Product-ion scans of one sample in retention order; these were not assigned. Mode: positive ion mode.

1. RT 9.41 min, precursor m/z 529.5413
104.9930 52
135.1334 50
139.0818 44
142.9382 617
142.9774 50
143.0108 37
160.9453 80
162.1343 42
185.8878 36
190.8985 42
198.1435 45
202.1203 36
268.2576 56
361.0897 52
511.0561 36
527.2861 39
527.4254 73
529.5402 999

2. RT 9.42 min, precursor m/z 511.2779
142.9373 999
142.9853 31
144.9375 32
147.1177 37
160.9442 36
173.1367 33
199.0658 58
202.1177 50
203.1312 33
218.1516 48
224.1387 39
230.1547 69
300.2299 151
316.1451 34
381.1689 34
386.2722 46
509.2953 45

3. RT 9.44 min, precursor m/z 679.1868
118.0856 63
137.1296 57
142.9374 815
145.1061 71
151.1986 82
152.0673 66
264.8438 321
266.2873 71
277.1024 57
289.9912 56
326.2999 149
465.3812 58
511.2709 91
536.5306 83
538.5114 999
539.5172 372
540.5205 95
675.4738 63

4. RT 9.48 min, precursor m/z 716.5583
184.0709 70
247.2396 41
252.2637 206
264.2653 999
265.2675 230
272.2589 42
282.2747 110
506.4876 81
518.4877 230
519.4948 82
520.5007 58
536.4970 104
537.5063 40
698.5533 39

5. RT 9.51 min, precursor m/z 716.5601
252.2668 207
253.2698 43
264.2659 999
265.2685 178
272.2588 36
282.2770 125
506.4869 85
507.4876 32
518.4885 200
519.4906 86
520.5001 66
536.4980 104
537.5005 38
698.5466 32

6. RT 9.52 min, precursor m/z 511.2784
137.1300 137
142.9362 999
151.1111 128
172.0589 187
176.9856 131
183.0436 133
202.1176 172
227.1321 139
230.1500 181
283.2007 159
324.2313 140
362.1808 130
375.0461 158
378.3707 133
396.2590 162
426.0730 134
430.0485 131
496.3919 170

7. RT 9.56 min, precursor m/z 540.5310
91.0532 31
121.1061 34
135.1176 37
254.2769 42
262.2534 30
270.2769 91
271.2848 31
276.2668 42
282.2765 391
283.2797 74
284.2861 49
285.2970 33
300.2863 272
301.2826 59
522.5245 34
538.5291 999
540.5358 157

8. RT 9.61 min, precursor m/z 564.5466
135.1103 28
176.1438 20
239.1093 19
252.2660 41
254.9822 19
262.0462 19
264.2757 18
270.2708 27
282.2747 112
283.2924 22
300.2850 83
301.2979 19
310.3097 73
312.3184 25
532.3678 26
562.4088 32
562.5438 20
564.5422 999

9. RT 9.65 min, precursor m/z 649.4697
109.0289 25
173.1153 27
211.1311 33
258.8204 21
285.0082 22
299.3097 27
334.2454 34
337.0998 22
359.2239 22
421.2730 150
422.2729 47
516.4519 27
544.4370 44
562.4406 177
563.4495 60
631.4537 64
647.5198 35
649.4710 999

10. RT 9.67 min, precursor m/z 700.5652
184.0710 52
252.2622 108
253.2742 42
256.2607 35
264.2655 999
265.2700 239
282.2754 176
283.2802 31
299.0611 40
359.0309 37
502.4937 60
520.5077 90
682.5631 51
683.5559 85

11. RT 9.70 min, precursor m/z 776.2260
167.0536 185
223.0600 277
225.0425 111
281.0493 124
285.0066 254
297.0803 152
299.0586 580
300.0623 194
301.0564 147
341.0166 152
355.0663 999
356.0670 343
357.0625 153
359.0240 436
360.0273 92
371.0971 251
373.0811 148
429.0844 141

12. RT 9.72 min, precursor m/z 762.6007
184.0747 127
252.2631 119
264.2681 290
265.2519 81
282.2768 572
283.2797 145
300.2886 323
310.3092 164
337.2422 104
457.3159 65
468.1623 64
564.5280 107
582.5381 999
583.5451 253
600.5546 143
601.5503 113
602.5520 82
612.4549 64

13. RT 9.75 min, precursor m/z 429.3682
135.0806 103
137.0957 75
149.0952 143
163.1107 296
165.0899 999
166.0931 111
173.0913 94
177.0890 474
178.0941 80
186.1030 71
187.1102 122
189.1257 79
191.1057 207
191.1423 119
201.1246 82
205.1206 250
219.1353 135
429.3631 103

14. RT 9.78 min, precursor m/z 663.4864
99.0399 20
128.0352 23
135.0003 19
175.0905 19
282.2739 18
411.1570 18
421.2643 157
495.3866 25
558.4358 24
576.4589 118
577.4600 37
601.4816 23
602.4858 23
645.4706 41
645.5145 28
646.4926 26
661.4841 23
663.4867 999

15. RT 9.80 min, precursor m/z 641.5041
106.0494 71
145.0589 457
163.0698 93
219.2073 44
237.2185 999
238.2224 142
266.2457 311
267.2476 80
280.2622 49
294.2399 443
295.2434 94
308.2535 48
312.2503 228
313.2521 70
381.2697 190
382.2781 56
399.2815 157
639.4509 56

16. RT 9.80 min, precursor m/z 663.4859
128.0316 25
268.2587 5
334.2315 30
403.2496 11
421.2640 157
422.2679 40
435.2836 18
530.4529 5
558.4458 18
558.4857 7
559.4650 7
576.4547 141
577.4641 48
578.4554 12
601.4799 12
645.4781 53
646.4818 15
663.4852 999

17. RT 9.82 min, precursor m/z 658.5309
106.0517 87
145.0585 310
237.2190 999
238.2256 132
251.2361 101
266.2459 309
280.2579 80
284.2523 74
294.2383 646
295.2464 81
308.2581 125
312.2494 212
313.2497 72
381.2713 177
382.2673 71
399.2814 247
400.2802 71
624.4886 66

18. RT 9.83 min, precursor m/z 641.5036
106.0485 190
116.0340 151
145.0590 718
163.0692 222
219.2094 225
237.2188 999
238.2239 141
251.2360 130
266.2443 922
267.2491 74
294.2404 535
295.2429 126
308.2531 188
312.2513 215
381.2718 383
382.2698 80
395.2857 106
399.2783 120

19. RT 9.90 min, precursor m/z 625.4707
179.1018 91
261.1437 144
269.9379 111
287.1597 78
330.2160 240
332.2230 77
349.2383 81
393.9702 107
477.9768 83
478.9779 98
540.0035 321
541.0062 132
558.0067 124
621.8925 100
622.0256 958
623.0266 999
623.4588 337
625.4764 809

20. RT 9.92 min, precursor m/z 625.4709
125.9894 41
189.1233 38
274.9361 43
330.2195 113
331.2199 62
332.2281 80
373.9683 36
448.2928 45
476.0184 48
478.9929 52
539.9969 103
541.0067 122
558.0157 97
559.0121 59
622.0243 999
623.0280 626
623.4609 362
625.4756 509

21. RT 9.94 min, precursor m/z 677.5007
128.0308 21
310.2704 8
348.2501 28
417.2680 17
435.2783 157
436.2793 21
437.2802 8
453.3000 9
544.4644 9
572.4652 23
590.4699 122
591.4747 55
592.4717 9
615.5063 10
659.4938 44
660.4825 18
661.5041 9
677.5013 999

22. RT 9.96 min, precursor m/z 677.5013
128.0307 29
348.2476 19
349.2547 9
373.2767 7
417.2651 23
435.2789 146
436.2858 35
544.4620 8
572.4631 15
590.4731 133
590.5536 6
591.4725 50
592.4737 10
615.5027 8
616.4988 6
659.4936 55
660.4905 18
677.5009 999

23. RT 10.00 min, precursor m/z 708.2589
317.0322 38
333.0667 32
435.1122 34
651.1990 132
652.2012 51
653.1949 71
667.2296 999
667.7349 51
668.2332 588
668.7200 46
669.2303 540
669.7410 47
670.2353 134
671.2120 82
685.2418 105
686.2635 44
687.2368 50
708.2579 48

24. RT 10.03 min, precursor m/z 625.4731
161.1006 57
190.1269 64
204.9722 54
219.1305 58
233.1478 298
234.1553 62
235.2018 59
259.1965 50
332.2240 129
455.9756 61
477.9718 51
539.9990 81
541.0099 77
559.0251 57
622.0223 824
623.0254 782
623.4543 157
625.4734 999

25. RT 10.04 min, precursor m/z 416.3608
123.0802 55
135.0790 46
150.0677 104
151.0741 999
152.0803 202
159.1149 34
164.0815 46
165.0867 41
177.0894 52
190.0982 32
191.1041 198
396.9984 30
416.3620 117

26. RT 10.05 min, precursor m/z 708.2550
333.0608 57
383.0743 48
433.1234 68
651.1983 142
653.2045 76
667.2324 999
668.2321 404
668.7310 64
669.2277 581
670.2183 120
671.2053 86
685.2411 51
686.2421 57

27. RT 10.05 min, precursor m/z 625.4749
124.1227 38
189.1237 85
195.0987 37
219.1321 104
233.1550 138
259.1950 46
261.1391 53
275.1624 41
332.2329 130
333.2346 54
347.2223 71
364.2234 56
475.9906 51
540.0066 91
622.0233 577
623.0240 205
623.4585 136
625.4743 999

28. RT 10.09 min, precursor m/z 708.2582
142.9371 155
214.1229 51
301.2817 52
378.1678 52
399.1292 61
433.1090 79
537.3798 52
579.4985 51
651.2034 131
653.1877 64
667.2335 999
667.3693 67
668.2366 321
668.7348 87
669.2316 460
670.2248 165
671.2155 63
685.2430 106

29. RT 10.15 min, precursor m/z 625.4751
175.1079 72
179.1035 34
180.1139 34
233.1505 66
261.1434 163
262.1513 32
275.1605 52
332.2296 70
333.2285 37
393.9662 43
477.9812 43
539.9973 83
541.0013 63
558.0203 34
622.0277 579
623.0294 204
623.4613 185
625.4738 999

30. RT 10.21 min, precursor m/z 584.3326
154.0677 537
172.0769 859
176.0197 84
225.1043 75
255.0736 76
271.0925 473
310.2560 679
311.2574 290
313.1020 72
347.0906 544
355.2739 108
409.3211 470
410.3272 135
436.3287 87
538.3481 102
539.3405 82
564.5223 68
584.3306 999

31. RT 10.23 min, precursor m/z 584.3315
154.0685 618
155.0735 87
171.1067 78
172.0773 999
173.0839 77
185.0896 79
199.0874 106
253.0824 107
271.0899 242
282.2752 113
310.2550 925
347.0871 223
409.3214 216
410.3214 128
509.3393 80
538.3594 91
564.5364 79
584.3351 676

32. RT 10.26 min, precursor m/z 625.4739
175.1076 30
201.1120 14
209.1076 12
216.1413 25
233.1476 21
261.1432 62
277.1417 15
331.2217 26
331.9531 16
332.2277 16
393.9706 12
431.2748 12
540.0105 20
541.0119 14
622.0255 160
623.0263 100
623.4615 58
625.4753 999

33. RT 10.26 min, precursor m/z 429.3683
137.0974 36
149.0958 38
163.1092 120
164.0822 154
165.0893 999
166.0929 79
177.0896 91
177.1276 37
191.1058 49
205.1214 102

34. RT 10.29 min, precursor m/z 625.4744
135.1137 8
175.1099 9
195.0929 8
201.1140 15
202.1189 6
216.1353 11
261.1443 29
330.2169 9
331.2142 7
332.2451 9
333.2403 7
393.9736 10
540.0061 19
558.0222 6
622.0215 92
623.0272 35
623.4573 33
625.4737 999

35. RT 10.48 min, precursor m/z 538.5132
252.2664 132
264.2665 999
265.2697 242
282.2766 157

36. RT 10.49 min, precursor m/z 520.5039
135.1160 55
178.9009 74
190.8951 75
205.0904 51
252.2658 167
256.2443 62
264.2685 999
265.2669 160
282.2803 104
283.2731 50
296.2075 55
326.9998 51
364.8155 54
379.0847 57
459.3082 65
502.4988 71
518.2864 94
518.3448 75

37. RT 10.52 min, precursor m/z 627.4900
109.0656 61
124.0878 59
134.1061 79
187.0024 59
193.1837 80
217.1485 60
224.0580 80
232.1312 94
275.1566 59
285.0028 58
300.0451 72
355.0669 75
370.2299 75
418.2279 58
560.1353 57
625.3141 72
625.4749 716
627.4921 999

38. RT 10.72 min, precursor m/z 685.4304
137.1305 11
140.0687 9
140.9037 8
149.0472 11
228.9226 8
267.2054 10
289.1390 8
383.2468 10
496.2776 10
497.2833 10
513.3759 9
514.3879 8
609.3979 8
625.4836 12
627.4872 14
652.5500 8
683.5210 12
685.4300 999

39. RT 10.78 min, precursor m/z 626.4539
150.1402 41
184.8895 50
187.0834 41
204.1008 222
204.2375 42
205.1000 52
227.0351 39
232.1307 999
232.1850 50
233.1328 79
249.1851 39
273.9110 40
285.0128 42
299.0557 40
303.0292 39
356.0790 72
610.4295 83
626.4535 235

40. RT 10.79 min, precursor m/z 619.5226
173.1288 50
181.1906 52
217.1400 77
245.9353 48
277.2133 62
321.2368 120
323.2523 380
324.2528 122
329.9476 46
380.2783 54
393.9658 72
413.9673 52
475.9939 50
477.9832 126
540.0072 159
558.0372 60
605.4586 61
619.5229 999

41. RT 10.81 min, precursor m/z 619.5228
117.0892 241
129.0904 317
133.1035 234
202.1194 416
261.2104 234
277.2515 266
279.2305 227
295.3157 239
319.2988 250
323.2520 769
327.9653 220
393.9705 246
455.9830 262
540.0032 767
558.0185 434
585.4794 301
604.4727 430
619.5258 999

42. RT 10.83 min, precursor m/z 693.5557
111.0501 17
165.0601 20
175.0358 18
213.0095 15
314.2839 14
337.2011 13
341.1619 16
353.2654 68
354.2671 15
360.9985 17
363.2750 17
372.2183 16
381.3177 16
650.9282 13
693.5577 999

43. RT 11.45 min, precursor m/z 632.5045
151.0749 119
167.1096 80
177.0872 165
187.1064 59
202.1198 95
217.1571 71
227.0382 65
257.0732 68
281.0674 59
322.1384 85
343.3224 66
352.1948 67
354.2047 96
366.2055 129
481.0220 61
616.4691 258
617.4686 149
632.5004 999

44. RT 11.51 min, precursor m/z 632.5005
151.0761 84
165.0891 29
188.1079 30
202.1196 150
203.1267 43
205.1198 44
338.1746 48
349.1790 77
350.1704 34
353.1922 39
366.2057 135
367.2046 35
368.2136 28
603.4634 29
616.4733 146
617.4680 63
618.4880 31
632.4997 999

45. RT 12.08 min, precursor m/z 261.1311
79.0312 39
119.0513 41
123.0986 36
133.0657 40
136.0891 71
145.0641 60
148.0885 34
149.0620 38
159.0804 55
163.1119 34
176.1053 39
179.1034 53
201.0949 30
202.1080 38
203.1424 35
206.1225 35
215.1206 43
261.1294 999

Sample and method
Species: Mus musculus
Mass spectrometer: impact
Run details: material: caecum tissue; method: C18 RP-UHPLC, Bruker Maxis Impact, positive ESI; extract: methanol-water (1:1); health: healthy
Title: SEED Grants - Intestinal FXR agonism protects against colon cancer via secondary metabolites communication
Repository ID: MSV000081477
